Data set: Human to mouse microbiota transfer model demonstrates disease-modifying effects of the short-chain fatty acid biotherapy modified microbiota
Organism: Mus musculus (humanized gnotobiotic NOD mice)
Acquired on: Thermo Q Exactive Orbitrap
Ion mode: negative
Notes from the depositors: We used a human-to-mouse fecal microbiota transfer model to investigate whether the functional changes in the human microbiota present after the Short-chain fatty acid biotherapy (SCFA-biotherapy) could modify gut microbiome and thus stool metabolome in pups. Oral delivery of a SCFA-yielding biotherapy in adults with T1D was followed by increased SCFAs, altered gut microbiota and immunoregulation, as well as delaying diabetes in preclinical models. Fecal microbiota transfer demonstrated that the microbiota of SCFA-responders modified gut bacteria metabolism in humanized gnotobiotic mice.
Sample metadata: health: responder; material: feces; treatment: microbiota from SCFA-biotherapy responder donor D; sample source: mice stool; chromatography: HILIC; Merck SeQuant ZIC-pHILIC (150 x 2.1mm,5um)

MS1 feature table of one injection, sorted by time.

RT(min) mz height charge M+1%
4.96 327.1812 1.8e6 - -
4.96 318.1497 1.8e6 - -
4.96 387.1507 1.8e6 - -
4.96 448.2371 1.7e6 - -
4.96 169.0869 1.7e6 - -
4.96 353.1723 1.7e6 - -
4.96 157.0868 1.6e6 - -
4.96 289.1656 1.6e6 - -
4.96 197.1182 1.5e6 - -
4.96 219.5881 1.5e6 - -
4.96 297.1704 1.5e6 - -
4.96 403.2313 1.4e6 - -
4.96 272.0931 1.4e6 - -
4.96 247.5981 1.4e6 - -
4.96 187.0973 1.4e6 - -
4.96 271.1299 1.4e6 - -
4.96 277.1221 1.3e6 - -
4.96 431.2523 1.3e6 - -
4.96 199.0704 1.3e6 - -
4.96 317.1148 1.3e6 - -
4.96 458.2735 1.3e6 - -
4.96 392.1818 1.1e6 - -
4.96 227.0926 1.0e6 - -
4.96 391.2479 1.0e6 - -
4.96 200.0928 9.9e5 - -
4.96 101.8229 9.7e5 - -
4.96 360.1564 9.4e5 - -
4.96 489.3225 9.2e5 - -
4.96 245.1393 8.8e5 - -
4.96 347.2077 8.7e5 - -
4.96 271.1913 8.6e5 - -
4.96 209.1184 8.5e5 - -
4.96 92.0656 8.4e5 - -
4.96 376.1826 8.2e5 - -
4.96 143.0767 8.1e5 - -
4.96 440.1818 7.1e5 - -
4.96 204.1077 6.1e5 - -
4.98 389.1924 2.8e6 - -
4.98 266.1270 2.6e6 - -
4.98 533.2613 2.2e6 - -
4.98 201.1133 2.1e6 - -
4.98 407.1772 2.0e6 - -
4.98 313.1653 1.7e6 - -
4.98 369.1919 1.7e6 - -
4.98 355.1762 1.7e6 - -
4.98 349.2015 1.6e6 - -
4.98 367.1507 1.6e6 - -
4.98 375.2026 1.6e6 - -
4.98 154.0621 1.5e6 - -
4.98 253.1195 1.5e6 - -
4.98 255.1352 1.4e6 - -
4.98 466.2921 1.4e6 - -
4.98 455.7304 1.4e6 - -
4.98 337.1640 1.3e6 - -
4.98 301.1650 1.3e6 - -
4.98 339.1797 1.2e6 - -
4.98 421.1600 1.2e6 - -
4.98 214.1085 1.1e6 - -
4.98 269.1268 9.6e5 - -
4.98 401.1920 9.5e5 - -
4.98 211.0811 9.4e5 - -
4.98 404.1933 8.9e5 - -
4.98 136.0689 8.8e5 - -
4.98 335.1612 8.8e5 - -
4.98 199.0976 8.0e5 - -
4.98 363.2371 7.0e5 - -
4.98 373.2219 6.2e5 - -
4.99 115.0763 2.2e6 - -
4.99 450.2241 2.1e6 - -
4.99 265.1444 2.0e6 - -
4.99 379.2491 1.9e6 - -
4.99 297.1467 1.7e6 - -
4.99 503.2501 1.7e6 - -
4.99 373.1869 1.5e6 - -
4.99 357.1669 1.3e6 - -
4.99 399.1670 1.3e6 - -
4.99 332.1644 1.1e6 - -
4.99 175.0975 9.5e5 - -
4.99 229.1081 7.6e5 - -
4.99 219.5713 7.1e5 - -
5.01 327.1020 2.0e6 - -
5.01 251.1121 1.2e6 - -
5.01 377.2907 9.5e5 - -
5.01 640.1593 7.5e5 - -
5.01 312.1572 6.7e5 - -
5.02 185.1057 1.7e6 - -
5.02 440.1495 1.3e6 - -
5.02 426.1598 1.0e6 - -
5.02 243.1352 1.0e6 - -
5.02 446.2125 8.7e5 - -
5.02 257.1147 7.3e5 - -
5.04 273.1465 9.5e5 - -
5.04 301.1778 7.6e5 - -
5.04 320.0775 7.0e5 - -
5.04 444.2467 6.1e5 - -
5.04 486.2551 5.5e5 - -
5.04 384.1772 5.0e5 - -
5.06 381.2277 1.5e6 - -
5.06 254.1028 1.0e6 - -
5.06 321.1463 9.0e5 - -
5.06 370.0961 5.7e5 - -
5.06 545.1283 5.1e5 - -
5.06 290.1034 4.9e5 - -
5.06 235.1702 4.7e5 - -
5.07 283.1574 1.2e6 - -
5.07 247.1109 9.6e5 - -
5.07 307.0826 8.9e5 - -
5.07 609.1450 8.6e5 - -
5.07 363.1803 7.5e5 - -
5.07 243.1597 7.2e5 - -
5.07 279.0867 5.6e5 - -
5.07 310.1420 5.5e5 - -
5.07 216.0335 4.9e5 - -
5.07 234.0778 4.5e5 - -
5.07 296.1336 4.4e5 - -
5.07 515.1218 3.8e5 - -
5.09 639.1559 2.4e6 - -
5.09 358.1975 1.2e6 - -
5.09 406.1978 8.3e5 - -
5.09 351.1565 7.0e5 - -
5.09 285.1354 6.5e5 - -
5.09 531.2965 4.4e5 - -
5.09 306.0981 3.9e5 - -
5.10 299.1497 2.0e6 - -
5.10 372.2135 1.2e6 - -
5.10 549.2368 9.7e5 - -
5.10 224.0926 9.6e5 - -
5.10 255.0511 7.1e5 - -
5.10 281.0666 6.6e5 - -
5.10 393.2862 6.5e5 - -
5.10 412.1536 6.4e5 - -
5.10 184.0979 6.4e5 - -
5.10 311.0770 5.7e5 - -
5.10 379.1024 5.5e5 - -
5.10 263.0584 5.0e5 - -
5.10 271.1188 4.8e5 - -
5.10 320.1149 4.6e5 - -
5.10 376.1818 4.2e5 - -
5.10 490.2401 4.2e5 - -
5.10 239.1037 4.2e5 - -
5.10 296.1140 3.7e5 - -
5.12 244.1170 1.6e6 - -
5.12 229.1192 1.3e6 - -
5.12 257.0670 1.1e6 - -
5.12 343.1971 1.1e6 - -
5.12 554.1398 1.0e6 - -
5.12 241.1193 1.0e6 - -
5.12 399.1928 8.4e5 - -
5.12 291.0538 7.5e5 - -
5.12 283.1181 6.4e5 - -
5.12 225.0769 6.3e5 - -
5.12 227.1393 5.2e5 - -
5.12 241.1080 5.2e5 - -
5.12 252.0877 5.0e5 - -
5.12 314.1095 4.8e5 - -
5.12 286.1408 4.8e5 - -
5.12 209.0455 4.2e5 - -
5.12 313.1267 3.9e5 - -
5.12 353.0873 3.9e5 - -
5.12 287.0942 3.5e5 - -
5.12 129.0508 3.4e5 - -
5.13 303.0899 2.1e6 - -
5.13 347.1352 1.6e6 - -
5.13 227.1038 1.5e6 - -
5.13 236.0563 1.2e6 - -
5.13 365.1350 8.2e5 - -
5.13 339.0718 5.5e5 - -
5.13 304.5710 5.5e5 - -
5.13 337.0925 5.3e5 - -
5.13 270.0978 5.3e5 - -
5.13 310.0933 5.2e5 - -
5.13 212.0923 4.8e5 - -
5.13 270.1444 4.4e5 - -
5.13 230.1395 4.3e5 - -
5.13 215.0928 4.2e5 - -
5.13 407.1483 4.0e5 - -
5.13 209.1184 4.0e5 - -
5.13 329.0665 4.0e5 - -
5.13 266.1032 3.5e5 - -
5.15 238.0718 7.8e5 - -
5.15 293.0672 7.5e5 - -
5.15 327.1352 7.3e5 - -
5.15 550.2420 4.8e5 - -
5.15 341.0869 4.6e5 - -
5.15 237.0776 4.6e5 - -
5.15 239.0927 4.0e5 - -
5.15 350.1246 3.9e5 - -
5.15 367.1022 3.8e5 - -
5.15 201.0768 3.8e5 - -
5.15 459.3755 3.7e5 - -
5.15 509.2173 3.6e5 - -
5.15 301.0734 2.8e5 - -
5.16 395.0978 1.2e6 - -
5.16 272.1613 8.4e5 - -
5.16 240.0876 6.0e5 - -
5.16 250.0721 5.2e5 - -
5.16 213.0768 4.8e5 - -
5.16 281.0455 4.8e5 - -
5.16 376.1036 4.3e5 - -
5.16 281.2648 3.2e5 - -
5.18 297.0404 1.6e6 - -
5.18 209.0820 1.4e6 - -
5.18 256.0648 1.1e6 - -
5.18 269.1027 8.0e5 - -
5.18 210.0770 6.3e5 - -
5.18 338.0886 5.0e5 - -
5.18 256.0825 4.5e5 - -
5.18 267.0871 3.8e5 - -
5.18 283.0822 3.8e5 - -
5.18 249.0424 2.8e5 - -
5.18 348.1397 2.6e5 - -
5.19 241.0716 6.7e5 - -
5.19 134.0660 3.7e5 - -
5.19 505.3513 3.0e5 - -
5.21 131.0712 2.5e6 - -
5.21 163.0399 1.7e6 - -
5.21 208.0615 4.7e5 - -
5.21 565.2821 3.1e5 - -
5.22 315.1443 7.1e5 - -
5.22 378.1189 5.9e5 - -
5.22 367.1617 4.8e5 - -
5.22 284.1480 4.2e5 - -
5.22 259.1183 3.0e5 - -
5.22 298.0437 2.8e5 - -
5.24 259.1300 1.3e6 - -
5.24 253.0705 9.6e5 - -
5.24 138.0560 5.1e5 - -
5.24 353.2696 4.7e5 - -
5.24 289.1276 3.7e5 - -
5.24 262.0726 3.7e5 - -
5.24 197.0819 3.1e5 - -
5.24 391.1742 2.9e5 - -
5.24 351.1813 2.8e5 - -
5.24 216.1434 2.7e5 - -
5.24 499.3417 2.6e5 - -
5.25 302.1720 1.1e6 - -
5.25 96.9696 3.6e5 - -
5.25 363.1091 2.9e5 - -
5.27 199.1085 3.9e5 - -
5.27 169.0981 3.5e5 - -
5.27 563.1510 3.5e5 - -
5.27 197.1182 3.1e5 - -
5.28 396.1015 2.5e5 - -
5.30 270.1097 3.4e5 - -
5.30 193.0510 2.5e5 - -
5.31 243.0511 5.6e5 - -
5.31 405.1575 3.9e5 - -
5.31 332.1822 3.5e5 - -
5.31 181.0689 3.4e5 - -
5.31 225.1607 3.1e5 - -
5.31 355.1025 2.9e5 - -
5.33 192.0666 4.7e5 - -
5.33 303.1796 3.3e5 - -
5.33 394.1965 2.7e5 - -
5.34 269.1392 2.1e6 - -
5.34 301.0564 5.6e5 - -
5.34 134.0661 3.9e5 - -
5.34 322.0929 3.8e5 - -
5.34 515.1211 3.1e5 - -
5.34 225.0877 3.1e5 - -
5.34 174.0973 2.8e5 - -
5.36 123.9019 8.2e5 - -
5.36 244.0825 7.5e5 - -
5.36 405.0491 4.9e5 - -
5.36 164.0353 3.5e5 - -
5.36 220.0966 3.2e5 - -
5.37 207.0669 3.1e5 - -
5.37 312.1573 2.8e5 - -
5.40 286.0931 3.4e5 - -
5.40 101.0243 2.6e5 - -
5.42 620.4234 3.0e5 - -
5.42 217.0718 2.9e5 - -
5.42 185.0818 2.8e5 - -
5.42 322.1291 2.8e5 - -
5.45 298.0694 1.0e6 - -
5.45 125.8997 5.6e5 - -
5.45 235.1183 3.9e5 - -
5.45 223.1085 3.1e5 - -
5.45 315.0991 2.9e5 - -
5.45 90.9712 2.6e5 - -
5.47 621.2651 3.0e5 - -
5.48 328.1523 3.4e5 - -
5.48 410.2884 2.8e5 - -
5.48 266.0670 2.6e5 - -
5.48 353.0487 2.5e5 - -
5.48 167.0349 2.5e5 - -
5.50 475.3714 4.5e5 - -
5.50 598.1483 3.4e5 - -
5.53 320.1338 2.8e5 - -
5.54 305.6262 4.2e5 - -
5.54 272.0926 2.9e5 - -
5.54 224.0562 2.7e5 - -
5.54 185.1057 2.7e5 - -
5.56 380.0984 3.2e5 - -
5.56 491.3663 3.0e5 - -
5.56 610.1487 2.8e5 - -
5.57 300.1554 3.7e5 - -
5.57 250.1080 3.5e5 - -
5.57 193.0510 3.1e5 - -
5.57 393.1906 2.6e5 - -
5.59 172.0979 3.7e5 - -
5.59 363.1452 3.5e5 - -
5.59 389.1631 3.3e5 - -
5.59 245.0484 2.7e5 - -
5.59 384.1771 2.7e5 - -
5.59 329.0668 2.6e5 - -
5.60 103.0399 8.3e5 - -
5.60 194.0782 3.9e5 - -
5.60 196.0940 3.8e5 - -
5.60 348.1609 2.9e5 - -
5.60 172.1106 2.7e5 - -
5.60 393.2862 2.6e5 - -
5.62 268.0822 5.0e5 - -
5.62 350.1240 2.9e5 - -
5.62 359.1241 2.5e5 - -
5.63 307.0716 5.2e5 - -
5.63 314.1720 3.0e5 - -
5.63 396.1012 2.7e5 - -
5.65 143.0713 8.6e5 - -
5.65 324.0799 7.0e5 - -
5.65 183.0661 3.4e5 - -
5.65 298.0434 2.6e5 - -
5.66 294.0978 9.1e5 - -
5.66 228.0876 5.0e5 - -
5.66 380.1825 5.0e5 - -
5.66 202.1278 4.5e5 - -
5.66 324.1083 4.3e5 - -
5.66 337.1402 3.5e5 - -
5.66 197.0819 3.4e5 - -
5.66 273.1340 3.3e5 - -
5.66 216.0334 3.3e5 - -
5.66 153.0556 3.2e5 - -
5.66 297.0602 3.1e5 - -
5.66 425.2176 2.7e5 - -
5.66 333.1909 2.6e5 - -
5.66 283.0251 2.6e5 - -
5.68 256.1184 9.2e5 - -
5.68 158.0821 8.2e5 - -
5.68 267.0508 7.6e5 - -
5.68 102.0640 6.4e5 - -
5.68 181.0505 4.7e5 - -
5.68 338.0884 3.1e5 - -
5.68 286.1413 3.0e5 - -
5.68 289.1916 2.8e5 - -
5.68 379.1021 2.5e5 - -
5.69 235.1086 6.1e5 - -
5.69 259.0825 5.3e5 - -
5.69 350.1717 2.9e5 - -
5.69 610.1482 2.5e5 - -
5.69 274.1292 2.5e5 - -
5.71 133.0582 5.5e5 - -
5.71 230.1031 5.4e5 - -
5.71 268.1276 4.2e5 - -
5.72 247.1195 7.6e5 - -
5.72 344.1823 3.7e5 - -
5.72 223.1083 3.4e5 - -
5.74 198.0769 7.9e5 - -
5.74 237.0404 6.5e5 - -
5.74 329.1826 6.2e5 - -
5.74 153.0192 4.4e5 - -
5.74 215.1036 4.1e5 - -
5.74 299.0740 3.5e5 - -
5.74 290.1033 3.5e5 - -
5.74 225.0405 3.0e5 - -
5.74 320.0776 2.9e5 - -
5.75 267.1234 2.1e6 - -
5.75 217.1079 6.7e5 - -
5.75 260.1137 5.8e5 - -
5.75 207.1026 5.0e5 - -
5.75 292.0830 3.7e5 - -
5.75 223.1337 3.3e5 - -
5.75 306.0981 3.1e5 - -
5.75 170.0822 3.0e5 - -
5.75 355.1021 2.6e5 - -
5.77 318.1666 5.2e5 - -
5.77 141.0556 3.5e5 - -
5.77 222.0770 3.2e5 - -
5.77 116.0504 2.9e5 - -
5.77 361.1391 2.9e5 - -
5.77 275.0781 2.8e5 - -
5.77 263.0576 2.7e5 - -
5.78 299.0559 3.7e5 - -
5.78 305.0435 3.2e5 - -
5.78 360.1084 2.8e5 - -
5.78 317.0870 2.6e5 - -
5.80 121.0581 4.9e5 - -
5.80 137.0606 3.3e5 - -
5.80 232.1185 2.6e5 - -
5.81 265.0917 6.5e5 - -
5.81 268.0328 3.8e5 - -
5.81 331.1509 3.0e5 - -
5.81 303.0721 2.6e5 - -
5.83 279.1355 4.0e5 - -
5.83 240.0597 3.0e5 - -
5.83 176.0378 2.7e5 - -
5.84 215.0483 1.8e6 - -
5.84 245.1140 3.8e5 - -
5.84 280.0824 3.4e5 - -
5.84 367.1628 3.0e5 - -
5.84 194.0458 2.6e5 - -
